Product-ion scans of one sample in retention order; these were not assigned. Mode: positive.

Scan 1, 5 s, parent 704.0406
646.033:3 645.016:17 644.010:100 642.824:3 622.024:5 602.027:3 563.898:3 524.901:2 524.764:2 522.777:2 506.099:3 505.108:2 440.864:2 402.965:2 300.838:3

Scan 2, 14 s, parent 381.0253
381.023:48 322.816:7 308.005:6 268.873:4 256.818:4 255.032:6 244.076:4 214.891:7 204.061:4 203.054:100 200.858:6 199.991:12 198.862:4 164.930:7 140.072:6 120.001:4 82.945:4 80.947:17

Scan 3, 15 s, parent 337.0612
337.062:100 293.065:2 279.054:5 261.046:1 247.066:3 233.049:4 222.888:1 221.087:1 204.025:11 203.078:5 190.005:1 178.008:3 175.048:1 164.031:2 160.034:2 146.018:2 138.054:1 132.001:4

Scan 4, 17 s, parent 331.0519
331.053:100 306.066:5 305.067:10 287.057:18 269.043:9 261.083:5 251.033:10 244.075:3 243.065:17 225.049:5 214.037:4 212.970:3 205.029:3 204.079:4 195.050:3 182.013:3 153.988:3 132.989:4

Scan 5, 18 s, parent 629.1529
629.154:9 338.064:12 337.061:100 316.083:3 315.082:12

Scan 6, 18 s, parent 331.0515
331.053:100 305.066:28 297.076:4 288.056:14 287.053:31 269.046:17 261.080:12 244.066:4 243.065:12 225.050:6 211.068:9 207.048:8 203.057:7 183.040:7 166.958:4 163.022:4 142.016:5 128.003:6

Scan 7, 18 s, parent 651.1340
651.134:33 578.892:2 439.001:2 403.007:7 381.029:2 360.045:7 359.043:61 337.058:3 316.083:12 315.080:100 269.047:3 203.053:2

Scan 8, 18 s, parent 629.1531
629.154:7 339.063:4 338.063:14 337.061:100 315.079:13 204.024:2

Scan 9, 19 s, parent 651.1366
651.137:24 403.010:2 381.020:2 360.046:8 359.044:60 337.062:2 316.084:17 315.080:100 301.035:2 269.049:3

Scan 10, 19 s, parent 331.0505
331.054:100 305.069:14 287.126:6 287.053:13 270.058:7 261.085:6 251.031:5 243.063:16 226.053:6 225.054:10 224.924:5 211.077:7 208.012:5 207.045:6 199.076:5 164.921:5 138.021:5 81.999:6

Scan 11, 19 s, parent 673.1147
673.118:100 599.006:2 590.504:2 495.036:3 494.967:3 418.990:4 382.031:3 381.027:28 379.008:3 377.023:4 375.014:4 338.061:4 337.062:51 331.060:3 316.087:9 315.081:41 282.125:2 160.058:3

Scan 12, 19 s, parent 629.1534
629.153:12 338.065:14 337.062:100 315.080:15

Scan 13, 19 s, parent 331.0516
331.053:100 305.068:7 287.115:3 287.054:10 282.985:4 279.080:3 270.047:3 261.073:6 244.069:6 243.062:8 234.024:3 225.054:10 223.042:3 212.055:3 199.053:3 172.027:3 167.016:4 121.076:3

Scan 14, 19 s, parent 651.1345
651.137:34 360.049:6 359.043:54 337.064:4 316.080:10 315.191:4 315.079:100 269.048:4

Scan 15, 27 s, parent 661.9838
661.985:11 659.991:100 622.027:33 598.882:12 571.044:11 534.773:9 487.158:11 480.897:11 479.571:16 478.214:9 442.979:11 427.001:12 384.068:9 315.081:61 279.033:12 203.054:11 187.963:9 164.919:9

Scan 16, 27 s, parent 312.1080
294.113:62 283.036:100 276.083:40 265.014:64 264.992:44 220.088:98 206.006:54 182.045:50 150.061:88 135.003:76 132.102:60 104.054:86 80.946:70

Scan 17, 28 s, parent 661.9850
659.981:100 622.027:21 612.887:9 576.952:8 556.087:8 525.035:8 521.984:7 517.952:8 514.943:7 480.012:8 333.042:9 317.082:9 315.077:8 220.968:9 204.037:7 169.065:9 156.076:7 149.019:8

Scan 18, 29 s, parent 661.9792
661.972:11 659.987:100 659.883:8 622.081:7 622.017:13 600.382:6 580.085:5 551.802:7 550.065:7 549.440:7 540.008:8 483.852:5 470.986:5 454.045:7 435.987:8 375.132:8 203.053:5 120.002:10

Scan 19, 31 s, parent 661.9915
661.991:8 659.983:100 659.059:9 628.113:9 623.059:8 622.028:12 575.949:6 528.031:12 491.758:9 490.941:8 470.944:8 444.064:6 375.009:10 368.005:10 353.024:9 337.072:8 315.080:18 302.936:6

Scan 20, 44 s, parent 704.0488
696.633:3 690.002:3 665.951:2 648.038:4 646.009:4 645.030:11 644.011:100 643.874:3 643.800:3 643.700:3 601.999:2 586.789:3 568.867:4 560.672:4 520.889:2 452.827:3 83.022:4

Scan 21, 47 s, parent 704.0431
646.020:4 645.013:26 644.005:100 643.941:7 588.791:3 578.915:4 573.726:3 500.941:2 496.831:3 312.091:2

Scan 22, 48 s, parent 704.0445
651.781:2 646.012:3 645.023:15 644.010:100 643.946:10 622.021:3 566.829:4 555.056:3 528.800:2 520.843:3 512.912:3 481.929:2 410.909:2 390.002:3 320.013:2 136.004:4 84.081:4

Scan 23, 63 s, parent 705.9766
705.977:10 648.455:2 647.025:2 646.018:4 645.009:23 644.203:2 644.009:100 622.044:3 581.105:3 553.960:3 480.073:4 477.987:2

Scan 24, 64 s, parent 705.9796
705.977:10 645.022:13 644.976:4 644.012:100 643.853:3 568.791:4 537.203:3 396.993:2 83.020:3

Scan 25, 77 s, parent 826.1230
765.773:5 659.943:4 644.000:9 642.073:5 626.058:6 623.035:33 622.926:6 622.027:100 589.011:4 544.669:5 540.026:6 475.993:7 331.022:6 206.093:10 205.097:32 203.056:5 188.069:30 144.086:6

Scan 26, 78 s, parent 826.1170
704.413:3 652.997:3 644.011:6 624.031:4 624.008:4 623.026:10 622.030:100 603.912:2 518.099:3 441.501:4 246.926:3 206.108:2 205.099:11 203.046:3 189.072:8 188.068:18 188.033:3 142.064:3

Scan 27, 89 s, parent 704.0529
662.826:3 645.013:19 644.010:100 643.913:3 642.041:4 634.982:3 612.970:3 601.998:3 599.650:4 518.674:3 502.004:5 434.814:3 400.915:3 326.915:3 250.060:3 249.060:10 221.035:3 82.064:4

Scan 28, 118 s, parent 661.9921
659.986:100 651.040:4 642.270:3 622.031:11 572.798:3 570.747:3 561.939:4 558.775:4 550.354:3 541.812:3 500.509:3 496.905:4 490.950:3 486.864:4 442.813:5 358.119:3 143.052:3 120.989:3

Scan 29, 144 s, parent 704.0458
668.022:3 646.024:11 645.009:23 644.014:100 643.850:3 640.993:4 638.813:7 636.656:3 619.245:4 597.015:3 572.891:5 518.981:4 501.091:3 490.886:5 342.977:4 327.055:4 219.084:6 102.052:4

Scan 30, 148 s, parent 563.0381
526.992:4 523.263:5 505.980:3 504.012:2 447.017:4 418.926:3 402.434:4 360.976:4 345.005:4 311.019:7 296.008:5 295.115:9 295.009:14 294.956:3 294.013:17 293.012:100 220.933:3

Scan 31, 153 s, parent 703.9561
678.790:7 648.833:10 646.027:8 645.012:23 644.007:100 627.312:6 602.928:6 557.288:6 545.889:6 474.982:7 457.746:6 420.731:6 292.102:6 275.098:13 274.097:16 201.118:6 186.075:6 85.047:8

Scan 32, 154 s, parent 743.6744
743.676:100 737.997:17 737.673:17 737.633:16 714.355:10 687.648:12 680.352:27 670.015:10 651.846:10 644.015:13 617.963:12 616.294:10 616.180:13 572.161:9 498.203:11 342.988:9 338.977:9 214.119:18

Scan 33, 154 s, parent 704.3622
699.618:5 667.865:6 645.009:17 644.012:100 622.039:6 618.352:5 608.326:8 607.989:6 528.006:5 394.200:7 292.098:6 275.094:7 274.085:5 254.147:6 204.089:6 201.129:8 186.077:6 173.125:10

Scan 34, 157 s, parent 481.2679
465.249:35 440.750:37 426.756:83 409.214:42 391.720:66 391.215:90 377.213:44 326.174:38 325.226:35 311.181:32 294.184:48 282.154:100 269.118:79 213.084:63 169.136:39 155.082:58 129.104:59 86.097:76

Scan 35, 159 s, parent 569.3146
569.320:100 566.135:9 559.027:10 528.218:8 491.264:12 485.783:10 478.369:13 428.926:12 404.852:11 394.205:11 390.886:9 382.834:9 362.852:9 324.147:16 320.847:11 240.001:10 222.079:10 206.892:8

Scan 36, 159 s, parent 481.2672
465.251:38 440.766:51 427.249:29 418.746:33 416.186:56 391.214:99 353.223:43 307.117:30 282.151:76 260.143:36 234.124:35 213.087:27 185.097:27 169.134:100 147.112:50 129.099:43 104.056:44 86.095:40

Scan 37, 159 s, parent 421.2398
421.241:100 407.192:5 348.963:6 342.944:4 323.091:8 318.794:5 302.142:6 300.935:8 278.938:13 267.081:7 254.040:9 236.843:9 232.979:4 196.971:5 186.925:8 146.960:7 141.011:7 137.005:6

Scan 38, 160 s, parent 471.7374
466.209:39 462.731:31 428.973:37 413.097:34 397.671:43 357.139:42 351.210:37 345.164:35 326.275:36 324.141:52 318.044:47 296.144:40 243.116:36 173.124:38 161.085:32 133.105:39 132.099:66 86.096:100

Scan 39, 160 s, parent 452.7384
443.736:67 435.332:100 408.249:28 390.984:26 387.945:22 370.198:35 361.698:23 356.270:24 336.229:28 332.832:24 331.179:24 321.675:31 275.169:27 263.134:29 210.150:73 209.166:44 139.085:23 120.081:19

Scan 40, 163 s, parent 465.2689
465.266:100 463.250:16 440.917:7 435.280:5 419.186:6 410.312:13 390.997:10 364.013:9 304.910:6 302.067:9 289.220:8 289.138:8 231.912:10 228.938:6 211.015:10

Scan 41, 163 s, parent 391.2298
391.230:100 389.212:11 374.191:5 361.130:4 360.020:5 349.041:3 349.001:4 348.822:4 311.121:5 311.034:4 307.991:4 298.015:4 271.082:4 263.970:5 232.925:4 199.120:3 160.992:4 117.993:4

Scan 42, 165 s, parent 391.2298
391.230:100 389.219:5 359.126:8 291.107:8 290.693:8 277.942:7 275.169:9 214.918:8 157.080:10 87.045:13

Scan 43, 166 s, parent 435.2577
435.258:100 433.232:3 432.904:2 429.196:3 407.121:3 382.889:4 378.973:3 355.081:5 332.966:3 322.079:3 313.971:3 302.040:2 295.071:3 278.043:3 264.928:3 251.938:3 199.857:2 156.950:2

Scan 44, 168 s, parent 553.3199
553.319:100 551.295:7 550.278:8 513.097:7 490.269:8 484.942:8 477.696:10 425.228:9 417.166:6 408.947:8 391.134:9 377.074:8 356.961:10 330.997:6 208.914:7 175.035:5 162.962:6 162.916:7

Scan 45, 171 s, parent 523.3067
523.307:100 521.275:7 520.098:6 504.206:4 465.072:4 409.916:7 366.946:4 354.099:4 342.951:5 336.977:5 326.072:4 272.888:4 200.876:6 199.014:5 174.032:6 173.074:4 170.880:5 82.945:5

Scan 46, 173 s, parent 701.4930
701.493:89 659.237:5 645.061:4 644.996:21 644.011:100 643.947:6 614.834:5 586.831:5 585.072:6 445.797:5 416.859:4 335.134:5 310.835:5 306.022:4 284.917:5 223.179:5 203.065:4 120.082:4

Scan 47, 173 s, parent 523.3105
523.306:100 521.274:9 520.355:8 509.060:10 498.025:7 497.160:7 496.908:8 487.275:6 451.137:7 374.961:6 339.959:8 331.231:18 305.916:10 289.014:7 264.878:8 201.207:8 165.101:9 82.945:8

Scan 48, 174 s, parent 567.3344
567.337:100 565.276:7 565.025:5 506.990:3 502.954:5 476.838:3 470.767:4 467.120:5 465.844:5 406.960:3 389.873:4 385.959:3 306.849:4 300.161:4 236.935:4 167.072:4 99.988:5 83.019:4

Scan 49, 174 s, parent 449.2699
449.274:100 447.242:5 430.216:4 428.001:5 399.939:4 398.973:7 388.934:3 386.258:4 368.240:6 364.406:6 346.882:4 345.973:2 329.181:6 231.062:4 199.125:7 179.024:6

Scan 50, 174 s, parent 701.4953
701.491:17 659.965:5 645.025:11 644.011:100 639.104:5 612.814:4 544.904:4 541.050:6 504.882:4 479.002:5 434.961:6 382.976:5 360.936:4 355.196:5 355.025:4 312.868:4 276.893:6 162.928:4

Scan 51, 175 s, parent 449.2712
449.272:100 447.256:11 422.924:4 413.246:3 406.817:4 406.012:3 404.981:3 403.053:3 390.785:3 387.148:3 374.853:2 342.869:5 314.145:5 299.144:2 293.146:2 210.878:2 189.050:6 160.917:3

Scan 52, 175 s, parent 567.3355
567.335:100 565.324:15 565.270:15 549.293:4 474.025:4 430.316:5 424.955:6 390.253:6 389.229:20 386.411:6 384.936:6 372.944:6 344.911:6 329.141:8 316.863:5 316.784:8 209.135:4 86.096:4

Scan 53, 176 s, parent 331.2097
331.208:100 329.190:5 301.117:12 290.136:5 283.109:12 283.072:6 273.057:6 238.085:4 237.164:6 208.957:8 182.057:8 173.131:8 140.072:4 125.131:5 102.969:7

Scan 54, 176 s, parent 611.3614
611.362:100 578.867:4 575.001:8 569.089:6 558.045:6 521.236:3 511.482:8 486.441:6 482.211:4 451.149:4 403.007:6 400.198:4 373.873:5 324.812:6 299.138:6 246.904:5 226.912:5 212.919:7

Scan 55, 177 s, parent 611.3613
611.359:100 594.329:7 587.215:7 565.131:12 532.118:6 480.130:9 452.839:6 449.063:6 421.996:13 418.162:7 416.868:16 405.118:9 388.930:8 383.225:10 354.799:11 354.185:9 331.154:10

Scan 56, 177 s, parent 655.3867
655.390:100 622.036:8 602.025:10 593.348:5 587.076:9 548.820:4 538.849:8 536.412:6 521.383:7 474.896:6 449.119:7 428.233:10 353.253:9 310.841:10 263.138:8 226.947:5

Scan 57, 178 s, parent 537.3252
537.326:100 535.231:6 500.908:6 499.206:5 498.959:7 493.012:5 468.042:5 460.981:6 441.206:7 414.111:9 381.890:8 363.251:8 344.016:6 316.915:6 304.095:8 295.118:8 181.085:6 156.987:8

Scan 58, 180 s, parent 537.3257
537.322:100 535.306:13 504.778:2 431.019:3 417.054:3 407.144:2 390.167:2 388.037:2 377.215:2 365.228:2 347.218:7 344.092:2 329.202:2 279.070:3 241.018:2 224.938:3 152.074:3 147.119:3

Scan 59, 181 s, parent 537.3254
537.322:100 535.306:19 534.226:5 477.055:9 469.996:5 448.923:4 402.863:5 384.099:6 366.236:9 359.227:5 347.202:5 347.089:6 330.888:6 306.982:4 305.007:8 298.188:5 182.215:4 132.986:5

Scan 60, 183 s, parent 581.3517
581.351:100 579.332:12 579.251:4 560.111:4 552.868:7 549.965:6 540.959:4 510.024:5 498.677:5 492.998:5 487.170:5 483.024:4 479.041:5 377.115:5 368.154:8 211.144:5 176.038:4 115.039:5

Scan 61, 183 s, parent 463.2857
463.292:100 461.276:4 443.147:5 440.946:5 421.449:5 412.762:5 405.018:3 400.037:4 330.979:4 316.892:4 291.140:5 288.160:9 286.150:5 286.121:4 261.041:4 257.012:4 242.877:5 175.076:4

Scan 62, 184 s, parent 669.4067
669.407:100 665.777:5 631.271:6 627.025:6 622.052:7 611.917:5 593.286:5 576.400:6 549.885:4 528.362:5 402.882:5 324.192:5 318.971:6 309.109:4 236.968:5 212.963:4 207.099:5 167.940:4

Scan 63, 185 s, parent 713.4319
713.425:100 680.198:6 645.793:6 634.163:7 624.171:9 592.004:14 569.296:6 559.942:7 557.170:11 530.869:9 520.273:6 517.993:8 480.044:10 417.183:7 320.683:10 294.961:10 280.920:10 221.142:12

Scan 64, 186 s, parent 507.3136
507.315:100 505.303:11 505.232:4 504.594:3 472.988:4 470.019:4 462.200:4 449.819:4 446.390:3 445.096:3 441.977:4 283.249:4 260.054:4 256.824:4 227.042:3 192.928:5 162.087:3 136.119:4

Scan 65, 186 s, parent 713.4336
713.432:100 683.817:6 669.332:9 664.858:7 644.156:5 633.979:9 632.926:5 616.129:6 552.850:7 545.074:6 528.091:9 512.163:10 489.035:6 392.230:5 304.888:5 299.128:6 173.909:10 80.947:5

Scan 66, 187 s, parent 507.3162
507.314:100 505.293:23 505.241:12 487.256:4 483.231:4 478.938:4 449.269:4 427.139:4 412.982:4 400.144:3 339.145:6 312.248:4 301.087:4 211.144:5 178.886:4 161.127:3 151.112:3 103.074:4

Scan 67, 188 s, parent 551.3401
551.340:100 549.328:12 549.039:3 548.160:5 521.036:3 493.163:4 492.775:4 478.808:4 464.856:5 440.870:3 428.828:4 426.779:3 374.229:3 373.209:4 322.069:5 308.872:3 230.987:4 98.973:5

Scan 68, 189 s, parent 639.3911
639.395:100 572.937:5 523.082:5 493.036:5 474.803:6 462.825:6 461.062:6 430.891:6 399.280:6 386.802:5 348.067:5 309.103:7 279.125:5 238.012:8 237.297:8 221.001:6 216.920:6 194.997:8

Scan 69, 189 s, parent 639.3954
639.389:100 608.824:3 596.867:2 572.637:2 538.222:2 492.081:2 466.291:2 449.175:2 443.004:2 440.853:2 412.066:2 396.841:2 392.044:2 381.012:2 375.039:2 321.235:3 230.106:2 188.919:2

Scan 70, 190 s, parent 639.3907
639.393:100 637.357:3 632.060:1 620.410:2 564.101:1 554.939:1 466.310:6 461.323:2 458.721:1 448.302:4 430.296:12 430.224:2 412.295:4 346.798:2 340.079:1 329.012:1 260.966:1 230.850:2

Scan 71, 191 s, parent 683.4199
683.420:100 681.284:2 580.726:2 548.860:2 509.256:2 505.288:3 498.796:3 487.564:2 486.825:2 465.268:2 435.261:4 429.171:2 333.110:2 299.135:2 280.121:3 239.178:2 201.115:2 149.016:2

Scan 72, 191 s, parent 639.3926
639.394:100 637.404:3 602.027:5 580.920:4 524.252:3 466.316:10 460.266:3 448.306:7 440.049:4 431.301:6 430.295:17 402.956:4 337.252:13 328.880:3 310.881:3 263.160:4 223.140:4 211.018:3

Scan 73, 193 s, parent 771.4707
771.465:100 769.880:7 757.486:9 733.697:6 712.387:5 708.102:7 702.201:8 648.302:7 644.033:6 618.302:5 587.317:5 373.205:6 338.127:6 210.138:6 171.119:7 155.076:5 120.082:5 84.084:5

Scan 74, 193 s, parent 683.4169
683.418:100 681.387:9 681.251:6 645.009:4 616.992:6 602.676:6 598.899:5 596.217:8 543.058:5 537.912:4 523.266:5 474.823:4 387.953:4 355.047:4 352.835:4 290.320:6 145.817:5 134.996:6

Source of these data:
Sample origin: Homo sapiens
Acquired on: maXis
Dataset: DrugMetabolism
